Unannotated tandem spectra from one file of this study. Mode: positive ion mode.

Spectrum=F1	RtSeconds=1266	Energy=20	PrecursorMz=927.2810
MZ, RelativeIntensity %
483.118, 5
487.237, 10
531.227, 26
575.217, 100
593.226, 6

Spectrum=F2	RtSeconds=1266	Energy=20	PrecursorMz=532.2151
MZ, RelativeIntensity %
177.948, 11
195.959, 78
213.969, 30
218.975, 10
409.137, 8
427.146, 55
445.157, 100
450.164, 9
468.173, 31
486.184, 99
491.189, 9
509.199, 21

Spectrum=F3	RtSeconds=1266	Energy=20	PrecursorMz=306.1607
MZ, RelativeIntensity %
192.048, 1
306.161, 100

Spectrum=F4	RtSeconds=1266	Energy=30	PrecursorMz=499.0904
MZ, RelativeIntensity %
209.117, 4
279.068, 21
281.047, 28
281.142, 6
297.078, 43
305.121, 4
305.142, 19
305.174, 9
309.043, 9
321.078, 71
323.057, 69
323.154, 9
323.184, 12
323.220, 23
323.255, 8
333.078, 28
335.058, 39
339.089, 9
341.068, 9
349.073, 11
351.053, 10
365.068, 56
377.068, 16
379.047, 7
383.079, 100
393.063, 9
395.079, 10
421.058, 15

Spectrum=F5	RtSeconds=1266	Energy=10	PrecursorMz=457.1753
MZ, RelativeIntensity %
281.173, 1
299.154, 1
323.153, 1
341.164, 1
397.154, 2
440.293, 1
457.175, 100

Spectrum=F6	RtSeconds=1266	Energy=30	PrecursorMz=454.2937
MZ, RelativeIntensity %
98.021, 1
126.022, 1
165.091, 1
379.261, 1
431.247, 1
436.283, 2
454.293, 100

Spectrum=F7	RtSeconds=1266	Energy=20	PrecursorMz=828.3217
MZ, RelativeIntensity %
327.196, 4
345.206, 38
420.221, 13
505.237, 4
506.221, 22
523.247, 100
577.258, 15
652.290, 8

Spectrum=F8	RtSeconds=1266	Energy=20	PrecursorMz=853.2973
MZ, RelativeIntensity %
367.107, 7
405.053, 26
423.064, 100
423.093, 4
441.074, 8
446.079, 7
483.118, 6
581.085, 22

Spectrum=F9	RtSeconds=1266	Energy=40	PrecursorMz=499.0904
MZ, RelativeIntensity %
132.958, 4
165.127, 5
178.227, 6
209.117, 9
237.057, 10
263.073, 7
263.132, 5
279.068, 33
281.047, 39
291.068, 14
297.078, 18
305.142, 10
309.042, 7
321.078, 73
323.058, 100
333.078, 17
335.057, 30
339.089, 5
349.036, 4
349.073, 6
351.052, 8
363.052, 7
365.068, 11
383.078, 12
421.058, 5

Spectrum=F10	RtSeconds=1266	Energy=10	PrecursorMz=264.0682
MZ, RelativeIntensity %
98.975, 17
116.985, 8
149.095, 6
162.042, 4
170.995, 7
172.974, 11
185.095, 100
186.098, 11
189.005, 6
190.985, 32
201.047, 5
208.995, 5
223.042, 6
231.100, 14
232.047, 15
232.995, 13
241.053, 7

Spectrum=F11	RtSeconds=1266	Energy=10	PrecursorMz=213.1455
MZ, RelativeIntensity %
185.103, 1
191.015, 1
213.146, 100

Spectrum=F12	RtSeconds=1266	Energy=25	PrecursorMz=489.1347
MZ, RelativeIntensity %
221.003, 5
269.113, 21
313.102, 100
331.121, 5

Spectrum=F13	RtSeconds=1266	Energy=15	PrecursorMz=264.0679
MZ, RelativeIntensity %
98.975, 18
116.985, 8
149.095, 6
162.042, 5
170.995, 7
172.974, 10
185.094, 100
186.098, 10
189.005, 6
190.985, 31
201.047, 5
208.995, 5
223.042, 6
231.100, 13
232.047, 16
232.995, 13
241.053, 5

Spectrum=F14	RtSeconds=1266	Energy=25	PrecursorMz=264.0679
MZ, RelativeIntensity %
56.965, 4
98.975, 22
116.985, 11
149.095, 5
162.042, 4
170.995, 7
172.974, 9
185.095, 100
186.098, 12
189.005, 5
190.985, 28
208.995, 5
231.100, 9
232.995, 8

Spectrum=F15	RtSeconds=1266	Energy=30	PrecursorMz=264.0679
MZ, RelativeIntensity %
56.965, 5
98.975, 31
116.985, 14
134.995, 5
149.095, 5
162.042, 4
172.974, 6
185.095, 100
186.098, 11
189.005, 5
190.985, 20
231.100, 5

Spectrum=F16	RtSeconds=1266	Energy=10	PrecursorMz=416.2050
MZ, RelativeIntensity %
415.304, 1
416.205, 100
416.307, 9

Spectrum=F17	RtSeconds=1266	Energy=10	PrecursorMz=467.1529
MZ, RelativeIntensity %
291.121, 38
467.153, 100

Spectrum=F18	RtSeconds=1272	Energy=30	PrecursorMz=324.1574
MZ, RelativeIntensity %
55.054, 5
62.060, 6
67.054, 4
69.070, 5
79.054, 4
81.070, 6
86.950, 3
95.086, 7
105.070, 4
109.102, 4
119.086, 4
120.081, 5
121.101, 4
133.101, 4
148.038, 4
159.117, 4
165.957, 4
177.066, 8
254.051, 4
262.220, 4
264.136, 7
282.146, 3
283.159, 6
306.173, 4
306.208, 8
324.158, 100

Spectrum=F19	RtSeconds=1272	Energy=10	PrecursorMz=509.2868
MZ, RelativeIntensity %
61.040, 12
111.150, 1
160.088, 3
165.109, 2
187.231, 2
243.864, 3
255.210, 3
273.222, 5
333.127, 7
333.204, 6
333.240, 10
422.743, 3
431.243, 23
432.248, 5
466.281, 3
468.134, 9
468.171, 3
469.171, 3
491.223, 3
493.540, 2
494.967, 3
501.090, 2
509.283, 100

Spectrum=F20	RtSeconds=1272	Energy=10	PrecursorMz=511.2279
MZ, RelativeIntensity %
56.053, 1
81.941, 1
148.866, 1
169.973, 1
178.886, 1
201.827, 1
202.974, 1
255.210, 1
321.948, 1
359.276, 1
428.086, 1
428.120, 1
493.104, 1
511.227, 100

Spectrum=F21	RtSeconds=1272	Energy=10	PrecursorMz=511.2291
MZ, RelativeIntensity %
57.928, 2
69.943, 2
77.999, 1
103.922, 2
142.999, 1
157.934, 2
178.228, 4
201.765, 2
329.071, 2
335.088, 2
335.217, 4
363.069, 2
386.149, 2
451.162, 2
470.129, 2
470.166, 4
484.418, 2
504.843, 2
511.224, 100

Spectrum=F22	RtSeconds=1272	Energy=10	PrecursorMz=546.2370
MZ, RelativeIntensity %
463.200, 11
505.210, 30
523.221, 52
541.231, 100
546.237, 29

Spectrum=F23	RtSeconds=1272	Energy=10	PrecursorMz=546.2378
MZ, RelativeIntensity %
90.099, 6
106.957, 5
141.158, 6
150.942, 5
160.175, 5
193.066, 6
213.230, 5
270.212, 6
287.249, 6
329.911, 5
338.013, 5
432.957, 6
463.201, 6
468.706, 5
503.428, 5
505.096, 10
505.212, 21
523.221, 44
541.232, 100
546.237, 42

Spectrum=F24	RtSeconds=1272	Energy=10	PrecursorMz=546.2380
MZ, RelativeIntensity %
93.989, 4
157.842, 4
171.001, 4
353.233, 7
404.865, 4
463.200, 15
505.092, 7
505.211, 27
523.108, 4
523.221, 53
541.232, 100
546.236, 35

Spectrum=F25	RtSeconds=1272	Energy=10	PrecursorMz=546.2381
MZ, RelativeIntensity %
168.820, 4
213.175, 4
321.900, 5
353.231, 5
370.299, 5
379.954, 5
423.748, 5
505.098, 6
505.211, 21
523.221, 64
541.232, 100
546.241, 24

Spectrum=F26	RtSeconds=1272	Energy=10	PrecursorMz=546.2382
MZ, RelativeIntensity %
57.910, 6
73.017, 5
78.921, 5
105.895, 5
139.000, 5
144.940, 7
167.176, 5
231.170, 6
340.940, 6
353.234, 6
396.298, 6
416.210, 5
446.747, 5
505.100, 27
505.212, 30
520.382, 6
523.108, 6
523.222, 57
541.232, 100
546.236, 45

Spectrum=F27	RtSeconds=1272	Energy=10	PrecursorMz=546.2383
MZ, RelativeIntensity %
463.200, 11
505.098, 10
505.211, 25
523.109, 5
523.222, 59
541.232, 100
546.238, 45

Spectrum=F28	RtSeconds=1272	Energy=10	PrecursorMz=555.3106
MZ, RelativeIntensity %
55.020, 1
92.886, 1
109.876, 1
127.168, 1
136.974, 1
194.236, 1
233.091, 1
267.954, 1
279.216, 1
311.726, 1
319.192, 1
330.965, 3
348.976, 5
379.247, 2
379.283, 2
397.155, 1
401.760, 1
436.880, 1
456.501, 1
543.618, 1
555.312, 100

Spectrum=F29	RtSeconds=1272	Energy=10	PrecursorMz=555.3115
MZ, RelativeIntensity %
58.946, 2
68.979, 2
224.994, 2
259.796, 2
263.057, 2
267.316, 2
268.240, 2
270.243, 2
307.262, 2
330.966, 5
343.264, 3
379.247, 2
379.284, 4
499.075, 2
499.233, 2
504.238, 2
512.888, 2
522.529, 2
555.313, 100

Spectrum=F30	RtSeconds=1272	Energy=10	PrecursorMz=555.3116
MZ, RelativeIntensity %
56.016, 1
88.942, 1
88.978, 2
100.942, 2
230.176, 2
314.760, 2
316.982, 2
340.762, 2
379.246, 2
390.037, 2
525.105, 2
553.237, 2
555.312, 100

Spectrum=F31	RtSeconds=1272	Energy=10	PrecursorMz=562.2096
MZ, RelativeIntensity %
135.046, 6
157.939, 6
164.209, 3
181.189, 5
219.247, 5
268.150, 6
280.266, 6
285.289, 3
311.922, 4
325.866, 6
341.921, 4
351.253, 7
360.237, 6
372.966, 5
389.045, 6
519.721, 5
521.072, 14
521.183, 62
525.502, 5
539.195, 12
562.211, 100

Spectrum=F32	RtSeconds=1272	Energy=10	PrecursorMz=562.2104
MZ, RelativeIntensity %
108.119, 3
147.930, 2
228.757, 3
257.044, 4
351.201, 3
354.793, 3
410.732, 3
447.889, 3
485.753, 3
507.703, 3
513.944, 3
521.070, 7
521.183, 50
539.194, 12
544.683, 3
545.427, 3
548.913, 3
555.675, 3
557.083, 3
557.200, 5
562.209, 100

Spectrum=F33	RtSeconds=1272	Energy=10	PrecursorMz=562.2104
MZ, RelativeIntensity %
68.099, 3
70.007, 3
93.016, 6
116.841, 4
134.855, 7
169.071, 7
184.972, 6
193.114, 6
246.062, 6
326.007, 6
351.253, 23
369.263, 18
375.195, 6
386.138, 30
386.327, 7
426.271, 6
426.958, 6
458.146, 8
477.119, 24
486.787, 6
502.139, 24
503.353, 7
521.110, 20
521.182, 82
521.259, 5
539.193, 42
544.241, 7
562.210, 100

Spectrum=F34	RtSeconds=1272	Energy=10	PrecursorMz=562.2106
MZ, RelativeIntensity %
67.032, 3
89.879, 4
100.140, 3
142.061, 3
160.935, 4
161.854, 3
180.964, 3
220.098, 3
232.270, 4
351.253, 8
369.263, 5
460.960, 4
521.073, 6
521.116, 4
521.183, 66
524.675, 4
539.193, 12
562.211, 100

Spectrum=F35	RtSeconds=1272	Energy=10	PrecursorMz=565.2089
MZ, RelativeIntensity %
72.065, 2
77.975, 1
91.968, 1
92.093, 1
122.087, 1
173.078, 5
200.935, 2
339.218, 1
361.348, 1
361.374, 2
387.172, 3
419.457, 2
433.406, 2
455.356, 2
524.065, 5
524.181, 23
525.560, 2
542.192, 11
560.202, 4
565.206, 100

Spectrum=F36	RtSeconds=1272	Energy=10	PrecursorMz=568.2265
MZ, RelativeIntensity %
65.897, 2
82.867, 1
141.029, 2
178.226, 3
233.797, 1
319.730, 2
374.307, 3
381.705, 1
392.318, 4
470.221, 3
568.227, 100

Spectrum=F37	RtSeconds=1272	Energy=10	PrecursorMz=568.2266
MZ, RelativeIntensity %
108.025, 2
177.221, 2
193.087, 6
244.079, 2
332.195, 3
356.296, 9
374.306, 12
392.316, 31
431.895, 2
532.331, 5
550.339, 10
560.623, 2
568.226, 100

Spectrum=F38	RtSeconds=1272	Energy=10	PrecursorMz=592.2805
MZ, RelativeIntensity %
204.087, 28
491.233, 4
551.255, 25
569.264, 100
587.274, 20
592.275, 15

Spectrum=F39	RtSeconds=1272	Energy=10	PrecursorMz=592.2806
MZ, RelativeIntensity %
178.225, 10
204.087, 51
389.269, 5
475.799, 4
491.234, 4
509.245, 6
551.213, 5
551.256, 24
569.215, 6
569.265, 100
587.275, 24
592.281, 21

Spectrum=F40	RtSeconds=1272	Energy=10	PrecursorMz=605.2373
MZ, RelativeIntensity %
107.093, 7
126.150, 5
154.833, 6
201.215, 6
301.155, 66
369.654, 5
415.713, 6
482.487, 6
501.994, 5
545.238, 7
552.773, 6
564.209, 100
564.255, 7
582.220, 60

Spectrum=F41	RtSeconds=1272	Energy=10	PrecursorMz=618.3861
MZ, RelativeIntensity %
56.053, 1
69.910, 1
105.881, 1
114.066, 1
190.194, 1
194.211, 1
202.181, 1
254.917, 1
392.835, 1
400.057, 1
405.362, 1
442.353, 2
486.905, 1
520.164, 2
609.732, 1
618.386, 100

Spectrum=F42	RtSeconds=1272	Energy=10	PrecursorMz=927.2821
MZ, RelativeIntensity %
575.217, 100
593.227, 5
751.251, 5

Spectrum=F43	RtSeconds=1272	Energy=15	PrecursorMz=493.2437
MZ, RelativeIntensity %
247.133, 7
299.201, 8
299.238, 4
317.172, 16
317.212, 100
317.245, 16
378.079, 5
410.065, 5
452.249, 6
470.258, 14
493.241, 23

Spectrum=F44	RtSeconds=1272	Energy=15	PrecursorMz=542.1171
MZ, RelativeIntensity %
281.068, 5
366.301, 6
385.080, 11
399.059, 6
411.060, 4
415.090, 5
439.091, 6
457.100, 9
483.081, 6
501.091, 100
519.102, 9

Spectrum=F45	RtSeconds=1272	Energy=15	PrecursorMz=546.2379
MZ, RelativeIntensity %
186.991, 5
187.089, 5
214.986, 9
232.998, 6
256.030, 5
262.149, 5
268.996, 4
292.954, 5
352.943, 4
366.914, 6
435.206, 17
445.190, 8
445.723, 5
449.222, 8
463.199, 52
477.217, 5
481.210, 9
505.097, 8
505.211, 45
519.452, 5
523.222, 52
541.232, 100
546.237, 6

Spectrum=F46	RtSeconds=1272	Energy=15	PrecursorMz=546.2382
MZ, RelativeIntensity %
102.126, 5
115.917, 6
190.245, 7
214.986, 8
238.802, 6
248.829, 7
250.275, 6
314.012, 6
386.323, 6
390.297, 6
435.205, 19
440.385, 7
445.078, 6
463.201, 59
477.217, 7
481.209, 7
505.212, 44
511.759, 6
523.222, 77
541.232, 100
546.238, 19

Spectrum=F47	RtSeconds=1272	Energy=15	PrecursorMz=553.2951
MZ, RelativeIntensity %
192.124, 1
298.881, 2
331.192, 3
347.077, 2
360.190, 5
371.906, 2
377.231, 5
377.270, 2
414.300, 2
427.206, 1
446.290, 2
460.121, 1
509.218, 9
512.268, 3
553.296, 100

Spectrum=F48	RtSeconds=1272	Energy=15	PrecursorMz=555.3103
MZ, RelativeIntensity %
54.963, 2
65.086, 1
69.958, 1
77.959, 2
86.027, 1
130.050, 2
217.033, 2
257.216, 1
279.201, 2
306.845, 2
311.092, 2
327.367, 2
348.974, 2
373.140, 2
379.246, 4
379.283, 3
424.035, 2
457.172, 2
485.483, 2
515.726, 2
530.210, 2
555.312, 100

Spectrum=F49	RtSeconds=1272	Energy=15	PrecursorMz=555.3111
MZ, RelativeIntensity %
64.922, 1
80.060, 1
82.958, 1
114.066, 2
135.868, 1
217.032, 3
303.189, 2
320.914, 1
323.152, 2
330.966, 6
338.990, 2
348.976, 4
361.100, 3
361.200, 2
379.115, 2
379.248, 3
379.283, 8
382.218, 2
397.153, 2
398.751, 1
457.177, 2
527.217, 2
555.312, 100

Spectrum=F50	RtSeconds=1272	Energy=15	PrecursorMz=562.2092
MZ, RelativeIntensity %
54.951, 6
172.811, 8
209.999, 6
232.004, 7
276.019, 7
308.967, 7
351.253, 16
405.172, 13
435.185, 8
469.823, 6
503.059, 8
503.175, 11
521.068, 9
521.183, 100
539.192, 15
562.210, 54

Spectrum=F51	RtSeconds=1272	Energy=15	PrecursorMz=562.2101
MZ, RelativeIntensity %
405.173, 9
433.167, 7
435.182, 10
437.162, 5
493.190, 7
503.172, 8
521.071, 4
521.183, 100
539.192, 10
562.210, 44

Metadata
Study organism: Homo sapiens
Dataset: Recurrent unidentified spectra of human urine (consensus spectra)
